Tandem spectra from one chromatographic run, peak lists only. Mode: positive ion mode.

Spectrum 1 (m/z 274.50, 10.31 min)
149.024 999
150.025 109
167.075 73
169.077 58
170.087 81
182.091 48
183.093 46
184.105 105
185.107 49
197.072 119
198.080 167
199.112 84
205.086 79
210.092 83
211.088 159
212.097 250
213.103 177
223.087 36
225.068 45
225.101 57
226.074 148
227.119 309
240.090 244
241.099 698
255.115 911
257.125 50
262.241 36
271.148 52

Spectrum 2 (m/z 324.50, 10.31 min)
169.084 39
170.087 45
183.092 42
184.102 52
197.075 61
198.081 103
199.116 57
210.091 73
211.087 83
212.096 173
213.102 176
226.074 147
227.117 217
228.119 59
238.089 41
239.083 47
240.090 169
241.097 921
242.100 299
255.113 999
256.116 270
257.126 87
283.108 746
284.112 290
285.117 49
301.119 521
302.123 273
303.128 61

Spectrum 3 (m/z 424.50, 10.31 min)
133.085 137
138.010 109
149.032 253
193.024 93
199.146 93
285.062 97
299.140 258
300.144 98
301.115 119
318.065 198
319.240 151
329.037 90
337.098 96
337.252 299
350.092 214
351.016 106
362.053 198
377.106 144
384.077 245
393.077 259
394.080 159
396.045 157
406.057 143
409.056 402
410.058 111
411.052 89
412.284 999
413.284 373

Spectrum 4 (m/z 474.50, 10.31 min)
140.069 148
147.065 147
221.082 153
299.097 151
319.242 178
337.250 213
341.021 293
366.992 176
409.054 145
412.287 935
413.288 315
422.035 407
424.154 170
429.091 232
430.293 999
431.302 375
445.119 482
446.122 156
447.119 151
448.302 215
453.194 169
459.174 132
460.173 161
462.172 209
462.270 226
466.027 347
466.319 206
467.027 162

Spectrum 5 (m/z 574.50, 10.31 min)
313.213 228
323.105 228
324.071 224
331.224 285
343.163 827
344.168 269
355.125 999
371.100 376
393.083 203
396.050 321
465.235 199
546.279 211
551.256 276
553.215 263
553.282 316
554.261 487
555.244 259
558.299 397
560.319 370
561.308 220
563.265 196
564.368 226
565.260 325
567.291 197
568.295 221
569.292 244
571.271 315
572.253 262

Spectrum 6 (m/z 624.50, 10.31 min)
133.083 55
221.081 65
255.110 167
256.115 46
283.106 59
299.135 78
301.115 999
302.119 283
323.095 47
355.065 141
355.126 128
356.072 58
371.097 90
468.251 57
591.310 60
601.228 79
603.243 51
606.323 56
608.345 114
610.178 275
610.347 60
611.183 128
611.285 133
611.357 52
612.184 106
613.178 72
613.314 67
615.307 46

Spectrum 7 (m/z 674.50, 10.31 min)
279.111 39
301.116 26
323.101 227
324.105 68
343.162 23
355.126 999
356.130 589
357.133 43
359.134 28
371.100 26
430.293 30

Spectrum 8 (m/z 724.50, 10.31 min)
301.112 22
339.075 42
355.123 34
371.100 999
372.104 306
373.101 188
374.107 28
377.109 187
378.111 46
393.083 357
394.085 117
395.087 48
409.056 173
410.056 44
411.054 35
703.236 104
704.243 50
705.244 21
708.437 21
709.245 122
710.249 70

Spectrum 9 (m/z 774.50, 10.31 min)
301.115 240
371.100 320
393.083 589
406.060 300
409.054 752
422.040 257
436.193 180
450.051 999
451.058 226
452.048 198
466.028 575
735.441 192
752.458 347
753.279 319
756.240 250
757.403 195
759.226 219
759.407 270
760.217 185
761.354 228
762.417 214
763.179 809
764.176 261
768.301 257
768.481 258
769.247 357
770.262 247
771.242 174

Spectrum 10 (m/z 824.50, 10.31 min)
301.118 223
355.123 635
371.097 541
393.079 274
409.051 429
472.033 442
488.005 987
490.005 196
503.975 297
784.229 225
795.501 213
802.245 340
802.455 270
804.109 232
804.180 331
805.210 214
806.280 215
807.435 210
810.462 234
812.513 639
813.531 230
817.432 999
818.427 254
820.141 406
820.438 528
821.146 330
821.434 320
822.494 226

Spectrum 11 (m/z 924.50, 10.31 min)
576.240 206
593.202 141
875.130 145
891.205 135
901.555 248
902.703 132
904.056 265
905.542 265
906.299 132
907.051 195
907.278 227
908.305 170
910.276 148
911.326 164
912.155 201
912.336 218
913.324 170
914.550 270
914.964 144
915.386 171
916.717 148
917.137 169
917.363 180
918.806 180
920.916 160
921.329 139
921.500 999
922.496 757

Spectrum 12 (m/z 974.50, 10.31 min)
314.168 545
409.057 387
427.250 359
956.326 438
958.527 321
958.725 507
958.928 744
959.128 407
959.331 499
959.551 389
963.928 423
964.135 652
964.336 806
964.534 424
964.730 398
966.538 457
966.734 552
966.933 637
967.130 999
967.334 611
967.532 493
968.539 313
971.335 536
971.922 646
972.131 418
972.334 587
972.535 492
972.731 603

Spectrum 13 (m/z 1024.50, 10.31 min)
371.099 349
377.114 334
409.061 419
687.264 599
689.265 407
703.233 377
709.242 999
963.868 534
993.886 323
1001.381 461
1002.091 368
1002.532 651
1003.470 504
1005.454 380
1006.604 382
1009.130 353
1009.649 476
1010.391 327
1013.122 327
1013.488 383
1015.114 386
1016.380 440
1017.089 316
1018.762 343
1020.393 676
1020.611 411
1021.264 329
1021.501 343

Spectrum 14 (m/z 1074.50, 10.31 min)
393.086 412
409.055 196
722.293 178
725.214 875
726.223 353
727.226 164
731.226 879
732.231 223
732.277 148
741.190 281
747.200 999
748.206 300
749.219 213
763.169 477
764.180 151
1054.821 157
1055.346 239
1058.375 171
1061.290 150
1063.127 192
1063.360 364
1063.625 192
1064.375 392
1064.593 165
1064.834 227
1065.095 179
1065.256 199
1065.573 247

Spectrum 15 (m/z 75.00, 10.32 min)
51.023 25
53.003 104
53.038 58
54.007 25
55.055 34
56.049 34
58.027 27
59.051 999
60.049 75
60.081 44
61.039 206
67.055 28
69.044 252
70.065 77
72.080 58
73.065 29

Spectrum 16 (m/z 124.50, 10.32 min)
58.064 738
59.048 158
59.072 257
61.037 86
65.037 109
69.069 83
70.063 154
72.079 118
73.064 127
77.037 63
81.067 39
84.044 66
91.053 88
92.052 37
100.072 58
102.051 41
105.074 55
106.061 77
108.079 40
109.071 59
114.088 48
116.072 42
118.084 999
119.088 84
120.088 64
121.027 89
121.093 34
122.095 89

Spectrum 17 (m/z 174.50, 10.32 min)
59.049 106
65.037 112
73.064 116
77.038 104
91.054 126
93.066 102
103.047 167
107.084 109
118.078 143
121.028 115
121.097 101
123.116 139
129.070 166
130.064 999
131.067 212
133.066 183
135.044 214
146.076 168
149.022 381
155.064 115
156.082 98
158.094 133
161.109 122
162.111 509
163.041 148
163.080 101
163.114 130
166.086 140

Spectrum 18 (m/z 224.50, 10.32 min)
73.064 490
77.037 194
91.054 257
93.070 386
105.070 188
121.065 182
129.069 203
143.081 192
145.099 270
147.079 250
149.023 999
150.031 181
159.066 394
165.057 546
173.079 182
177.055 309
181.087 301
195.104 205
199.166 201
205.160 755
207.159 218
211.102 233
213.111 202
214.089 229
217.104 290
218.210 211
219.170 290
222.114 292

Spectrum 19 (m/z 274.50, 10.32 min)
121.030 53
149.024 999
150.027 107
169.085 63
170.087 71
183.091 83
184.101 50
185.108 59
187.086 42
197.074 62
197.109 46
198.080 135
199.117 74
205.085 74
209.112 49
210.091 84
211.087 129
211.126 46
212.098 311
213.102 239
225.103 61
226.073 168
227.119 323
239.082 64
240.090 171
241.099 756
254.110 56
255.115 940

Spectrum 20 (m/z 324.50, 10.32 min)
169.081 44
170.085 59
183.090 41
184.104 57
197.074 70
198.081 115
199.118 53
210.092 61
211.087 84
212.095 186
213.101 175
214.103 42
226.074 166
227.117 240
228.120 57
239.081 56
240.090 207
241.098 681
242.100 224
255.114 999
256.117 323
257.126 63
283.108 751
284.112 298
285.114 53
301.119 478
302.124 252
303.126 67

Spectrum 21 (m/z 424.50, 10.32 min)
133.088 163
138.009 134
149.033 248
199.148 93
285.066 116
297.011 106
299.137 458
301.119 116
318.065 224
329.042 125
337.253 197
350.091 249
352.056 102
361.058 90
362.056 230
377.110 130
384.079 248
393.083 251
394.084 162
396.043 164
406.062 184
409.058 431
410.058 128
412.287 999
413.220 92
413.286 335
415.256 92
420.263 135

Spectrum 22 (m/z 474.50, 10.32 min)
140.067 134
147.065 135
221.082 157
299.107 160
337.096 152
337.252 253
341.013 349
366.986 230
393.076 231
409.054 205
412.285 793
413.287 236
422.034 575
424.155 206
429.086 353
430.100 152
430.293 999
431.295 260
445.120 362
446.120 191
448.300 214
460.168 141
462.153 202
462.262 265
463.167 149
465.254 163
466.027 384
466.322 201

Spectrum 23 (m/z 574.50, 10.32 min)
221.084 166
301.117 194
323.098 277
331.225 226
343.164 999
344.164 302
349.240 167
355.127 984
371.099 463
377.109 160
393.079 301
396.042 316
409.049 231
466.236 198
507.252 168
533.169 160
553.261 270
554.263 387
555.055 229
555.260 199
557.443 158
560.295 419
561.315 206
565.250 297
565.328 183
567.268 232
569.294 208
570.295 184

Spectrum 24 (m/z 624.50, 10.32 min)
221.084 54
255.113 162
283.105 66
299.139 84
301.118 999
302.123 264
308.195 53
355.067 214
355.128 109
356.070 72
371.098 69
593.333 61
601.253 119
608.354 118
609.336 86
610.187 287
610.353 78
611.189 215
611.275 244
611.356 103
612.191 147
612.292 72
613.181 59
613.319 102
613.426 56
615.323 51
617.257 71
622.318 51

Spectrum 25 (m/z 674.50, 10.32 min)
279.107 30
301.116 31
323.099 216
324.102 59
327.074 21
343.159 28
355.124 999
356.131 349
357.136 81
359.137 29
371.098 40
430.295 37
655.233 23
662.379 21
664.325 24

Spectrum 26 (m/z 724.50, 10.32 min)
339.075 39
355.124 28
371.100 999
372.104 377
373.100 200
374.102 23
377.109 174
378.112 39
393.082 340
394.086 74
395.084 44
409.057 155
410.058 41
411.054 29
703.237 92
704.240 44
705.245 24
709.242 105
710.247 48
711.258 25

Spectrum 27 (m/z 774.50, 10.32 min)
301.119 202
355.128 204
371.101 540
393.080 284
406.062 273
409.055 411
422.032 176
436.183 256
450.050 999
451.059 210
452.165 162
466.025 835
467.027 176
752.468 349
753.270 287
755.317 192
757.422 259
758.232 215
759.396 219
760.219 175
763.198 500
763.377 184
764.175 198
765.213 198
768.514 189
769.245 296
770.257 181
771.278 168

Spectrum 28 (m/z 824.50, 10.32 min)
314.169 220
355.127 642
371.095 620
393.077 400
409.055 348
472.032 355
488.001 999
489.009 221
785.244 243
795.472 269
801.160 289
802.237 333
803.283 228
803.780 370
804.167 358
805.154 284
805.408 340
806.112 216
806.282 309
812.510 759
813.277 217
816.126 273
817.427 968
819.410 280
820.148 418
820.429 530
821.135 461
822.449 254

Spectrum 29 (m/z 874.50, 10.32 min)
371.098 79
409.059 88
839.534 102
840.523 97
852.501 999
853.338 88
853.514 407
854.499 103
856.531 255
857.552 185
858.400 98
858.556 84
859.300 147
859.436 128
860.319 117
860.914 76
861.315 76
861.487 196
862.502 191
863.331 79
866.257 108
867.118 90
868.499 248
869.492 180
869.785 87
870.529 93
871.024 76
871.216 82

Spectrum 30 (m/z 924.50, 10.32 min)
371.095 166
393.080 190
409.055 298
576.239 174
900.559 237
900.742 309
901.337 210
904.366 211
904.572 281
905.168 190
905.541 260
907.355 246
907.477 253
908.270 154
908.374 169
908.810 169
909.696 168
910.358 239
910.491 198
914.384 156
915.374 212
917.416 211
918.871 211
919.256 169
921.147 261
921.501 999
922.452 156
922.523 682

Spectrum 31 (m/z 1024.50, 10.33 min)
355.126 655
371.100 515
377.105 251
687.272 999
688.268 406
703.237 380
704.237 291
709.245 992
710.240 301
998.111 248
1000.435 247
1003.332 312
1004.815 367
1005.375 259
1007.261 214
1007.856 303
1008.309 223
1008.396 223
1010.745 241
1011.966 267
1012.274 214
1012.554 302
1013.480 232
1014.088 269
1015.375 367
1015.645 331
1016.812 251
1020.143 215

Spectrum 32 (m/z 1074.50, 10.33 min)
393.078 378
409.058 261
725.209 999
726.210 348
731.227 672
732.226 243
741.188 351
742.190 279
747.200 899
748.194 233
749.201 310
763.180 284
1051.122 368
1054.070 254
1054.311 199
1054.478 227
1055.084 518
1058.400 184
1059.580 206
1061.391 292
1061.838 250
1063.354 635
1064.354 215
1065.364 214
1066.822 199
1067.609 227
1068.139 178
1072.340 299

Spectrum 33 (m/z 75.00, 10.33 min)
53.001 127
53.039 52
55.055 102
56.049 83
56.965 39
58.871 82
59.051 999
60.048 121
60.081 30
60.987 30
61.039 147
67.056 53
69.045 97
70.066 65
72.080 99
73.068 33

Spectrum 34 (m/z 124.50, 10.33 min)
55.052 50
57.032 32
57.068 38
58.064 486
59.049 65
59.072 190
65.038 88
70.064 71
71.050 63
72.080 102
73.063 85
77.037 43
78.036 36
79.055 32
81.069 30
84.044 32
91.054 39
92.052 42
93.056 44
100.074 32
108.083 39
116.070 38
117.061 32
118.085 999
119.087 55
120.079 44
121.028 64
122.096 43

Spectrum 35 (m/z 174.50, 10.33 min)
55.055 117
59.049 104
69.071 124
70.065 147
77.041 148
81.069 172
84.081 106
91.054 172
93.065 127
98.985 105
103.046 191
105.073 108
107.049 154
112.898 102
130.066 999
131.074 114
135.045 311
135.093 165
143.115 106
149.024 566
152.144 106
156.084 156
157.097 173
158.094 116
162.113 425
163.041 118
163.119 109
170.099 167

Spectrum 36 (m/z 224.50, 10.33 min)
69.070 212
73.066 323
77.038 308
79.055 192
91.054 358
93.069 493
105.070 296
107.084 266
111.117 184
117.066 168
121.026 167
121.065 257
129.070 271
133.103 222
135.116 261
141.001 223
143.076 252
148.085 199
149.024 999
159.065 266
165.059 341
177.056 171
181.091 309
197.098 218
205.160 557
207.176 198
217.106 264
220.187 204

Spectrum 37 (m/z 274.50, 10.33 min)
57.071 38
121.027 40
149.023 999
150.026 114
168.081 49
169.083 38
170.087 76
183.093 50
184.102 61
197.071 88
198.081 136
199.117 78
205.087 72
210.091 63
211.087 158
212.096 225
213.102 178
225.068 44
225.101 73
226.072 136
227.117 270
239.079 56
239.121 46
240.091 193
241.096 580
254.106 41
255.113 819
271.154 38

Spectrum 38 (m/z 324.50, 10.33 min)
170.085 44
183.091 44
184.104 56
197.075 67
198.080 107
210.090 68
211.087 69
212.095 174
213.101 166
214.102 47
225.064 45
226.073 125
227.116 227
228.119 59
238.084 44
239.080 51
240.087 192
241.095 738
242.100 183
255.111 999
256.115 290
257.124 79
283.106 789
284.110 616
285.112 64
301.116 516
302.121 267
303.122 75

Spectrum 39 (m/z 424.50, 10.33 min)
133.083 203
138.011 154
149.032 306
193.023 130
221.083 122
295.101 148
297.008 120
299.139 999
300.141 256
301.117 178
318.064 251
319.240 145
329.034 138
337.252 341
350.088 278
352.057 171
361.058 161
362.054 242
384.077 279
393.083 330
394.076 279
396.037 159
406.061 181
409.057 464
410.054 166
412.284 940
413.285 318
414.282 129

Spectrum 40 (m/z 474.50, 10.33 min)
133.085 164
147.065 173
221.082 235
292.021 160
337.094 236
337.250 230
341.018 460
355.120 165
366.993 205
369.127 187
412.282 864
413.291 315
422.031 479
423.038 183
429.086 328
430.082 203
430.297 999
431.295 330
445.119 690
446.120 283
447.115 209
453.222 157
460.253 147
462.168 234
462.263 169
463.164 194
466.020 371
466.312 186

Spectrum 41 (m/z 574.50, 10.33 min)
295.210 152
299.149 145
301.130 255
313.218 175
323.105 340
324.060 163
331.227 207
343.166 999
344.174 247
349.243 236
355.126 709
371.101 380
393.092 192
396.043 234
409.051 153
464.232 217
553.250 148
554.252 321
555.060 366
560.310 338
561.320 155
562.338 174
563.274 159
565.263 374
567.263 220
568.284 205
569.291 165
571.248 186

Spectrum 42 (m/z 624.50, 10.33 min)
255.110 148
285.094 70
299.135 130
301.059 67
301.117 999
302.119 206
303.164 118
315.053 80
323.090 69
355.068 155
355.122 210
357.062 68
371.097 135
601.251 157
603.232 85
608.350 111
609.349 98
610.180 370
610.353 115
611.178 283
611.284 250
611.351 74
612.178 211
612.300 89
613.289 97
614.322 80
617.251 80
618.247 83

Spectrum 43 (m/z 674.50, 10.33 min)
279.109 27
301.117 21
323.101 180
324.106 43
327.076 20
355.127 999
356.130 240
357.134 41
359.136 22
430.298 25
655.242 23
665.306 23
667.269 21

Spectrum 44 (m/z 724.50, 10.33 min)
299.140 21
339.070 36
355.124 22
371.099 999
372.103 270
373.100 175
374.103 23
377.105 162
378.111 43
393.080 317
394.084 80
395.077 50
409.054 159
410.057 40
411.053 21
555.250 22
701.370 27
703.238 97
704.239 54
705.235 31
708.424 21
709.242 115
710.246 51
713.312 24

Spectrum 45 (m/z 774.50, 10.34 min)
301.118 220
321.123 184
355.128 193
371.098 625
393.083 490
406.063 310
409.057 485
422.036 274
436.186 432
450.050 999
451.057 227
452.153 288
453.162 200
466.028 773
467.027 189
752.467 730
753.279 292
756.303 230
757.419 390
758.232 458
761.211 191
761.363 186
763.167 249
764.171 181
766.242 187
768.350 198
769.253 233
771.370 182

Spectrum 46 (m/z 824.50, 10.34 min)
301.118 312
355.124 766
371.095 948
393.083 371
409.055 321
472.039 466
488.004 956
784.224 416
795.482 485
801.446 363
802.227 490
803.262 589
803.417 508
804.184 685
806.116 431
806.275 383
806.439 432
808.827 343
809.433 323
810.297 314
812.516 630
814.500 354
817.435 999
818.448 673
820.127 485
820.387 357
820.442 564
822.435 414

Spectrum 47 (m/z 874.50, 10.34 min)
371.104 131
393.085 174
409.060 122
839.528 144
840.534 114
851.782 149
852.504 999
853.515 859
853.847 153
854.521 252
855.351 149
855.516 191
856.550 418
857.538 249
858.395 215
859.934 130
861.331 173
861.512 342
861.665 119
862.510 188
863.384 238
865.444 119
866.793 115
868.511 390
869.316 155
869.518 358
869.729 146
870.544 131

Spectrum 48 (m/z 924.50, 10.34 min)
393.083 173
409.059 198
901.572 277
902.544 215
903.124 208
904.096 199
904.429 357
904.767 247
906.438 170
907.545 178
908.339 310
908.559 209
908.765 278
909.331 200
909.486 263
910.158 225
910.390 232
910.871 178
912.549 209
912.997 185
913.556 249
914.464 178
915.323 170
916.322 210
917.315 186
921.510 999
922.492 328
922.534 227

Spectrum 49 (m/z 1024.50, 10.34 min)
355.123 463
371.101 427
409.059 228
687.258 598
688.270 263
703.246 431
709.235 999
964.701 186
992.120 235
994.988 189
1001.603 189
1002.509 174
1003.371 261
1003.496 190
1003.587 220
1004.376 268
1004.570 230
1006.185 238
1006.931 174
1008.608 206
1009.551 221
1011.438 184
1015.371 248
1015.802 190
1019.439 199
1019.880 381
1020.390 200
1022.325 335

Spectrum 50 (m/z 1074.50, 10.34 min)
393.086 464
409.055 248
725.210 999
726.224 409
729.218 241
731.219 468
732.240 194
741.183 291
747.195 537
748.209 287
763.172 283
1048.168 166
1049.218 186
1051.855 166
1054.594 172
1054.876 202
1056.604 167
1057.303 174
1057.833 173
1058.348 230
1063.359 306
1064.351 262
1066.586 202
1067.643 231
1068.372 218
1068.867 174
1069.415 300
1070.160 285

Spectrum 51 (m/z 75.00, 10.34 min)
51.022 21
53.001 119
53.040 94
55.054 108
58.869 37
59.050 999
60.043 95
60.080 113
61.039 192
65.037 80
68.045 38
69.045 136
70.066 54

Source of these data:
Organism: Homo sapiens
MS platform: TripleTOF 5600+
This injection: material: serum; method: SWATH positive mode; clinical group: NASH with hepatocellular carcinoma
Data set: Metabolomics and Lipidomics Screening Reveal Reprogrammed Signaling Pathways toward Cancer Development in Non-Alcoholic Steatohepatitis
